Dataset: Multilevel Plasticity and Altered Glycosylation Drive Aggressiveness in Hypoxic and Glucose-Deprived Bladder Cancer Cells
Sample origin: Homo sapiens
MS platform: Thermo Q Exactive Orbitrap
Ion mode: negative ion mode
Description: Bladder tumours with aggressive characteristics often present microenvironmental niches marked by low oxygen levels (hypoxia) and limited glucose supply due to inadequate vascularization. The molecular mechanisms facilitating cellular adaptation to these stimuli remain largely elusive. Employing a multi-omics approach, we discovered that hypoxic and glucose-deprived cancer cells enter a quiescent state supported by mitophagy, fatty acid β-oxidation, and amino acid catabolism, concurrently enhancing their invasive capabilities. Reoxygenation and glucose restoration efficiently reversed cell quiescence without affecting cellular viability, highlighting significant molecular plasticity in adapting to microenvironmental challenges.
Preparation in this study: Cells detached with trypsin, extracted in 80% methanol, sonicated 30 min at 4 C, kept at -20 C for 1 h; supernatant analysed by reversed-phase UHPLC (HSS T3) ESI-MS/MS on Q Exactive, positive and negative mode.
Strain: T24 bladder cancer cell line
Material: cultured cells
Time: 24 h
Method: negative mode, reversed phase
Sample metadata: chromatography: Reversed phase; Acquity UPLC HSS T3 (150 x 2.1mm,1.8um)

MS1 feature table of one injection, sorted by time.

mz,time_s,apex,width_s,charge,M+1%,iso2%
196.984,2,1.0e5,2,-,-,-
395.830,3,5.4e4,6,-,-,-
241.894,4,1.3e5,40,-,-,-
166.891,4,7.2e4,35,-,-,-
168.949,5,2.9e5,38,-,-,-
322.852,5,5.8e4,27,-,-,-
295.833,6,6.1e4,12,-,-,-
285.878,6,5.8e4,7,-,-,-
267.899,8,1.9e5,36,-,-,-
397.870,8,1.0e5,35,-,-,-
225.002,9,1.9e5,36,-,-,-
178.971,9,1.4e5,19,-,-,-
238.916,9,1.2e5,40,-,-,-
179.043,9,1.1e5,9,-,-,-
164.947,9,6.8e4,29,-,-,-
387.843,9,5.3e4,9,-,-,-
311.871,9,5.1e4,8,-,-,-
232.859,10,2.9e5,35,-,-,-
342.845,10,2.6e5,36,-,-,-
234.856,10,2.2e5,34,-,-,-
119.914,10,1.5e5,41,-,-,-
269.907,10,8.3e4,21,-,-,-
247.885,10,5.3e4,12,-,-,-
273.868,10,5.2e4,29,-,-,-
391.791,10,4.7e4,8,-,-,-
178.992,12,2.0e5,12,-,-,-
127.870,12,2.0e5,40,-,-,-
174.969,12,7.5e4,10,-,-,-
242.917,12,6.4e4,29,-,-,-
178.964,13,2.0e5,13,-,-,-
296.841,13,7.4e4,26,-,-,-
295.844,13,6.3e4,26,-,-,-
318.799,13,5.6e4,33,-,-,-
208.098,13,5.6e4,10,-,-,-
140.985,14,3.2e5,41,-,-,-
257.902,14,2.2e5,38,-,-,-
311.834,14,2.0e5,40,-,-,-
226.971,14,7.1e4,26,-,-,-
436.818,14,5.7e4,7,-,-,-
181.900,14,5.1e4,9,-,-,-
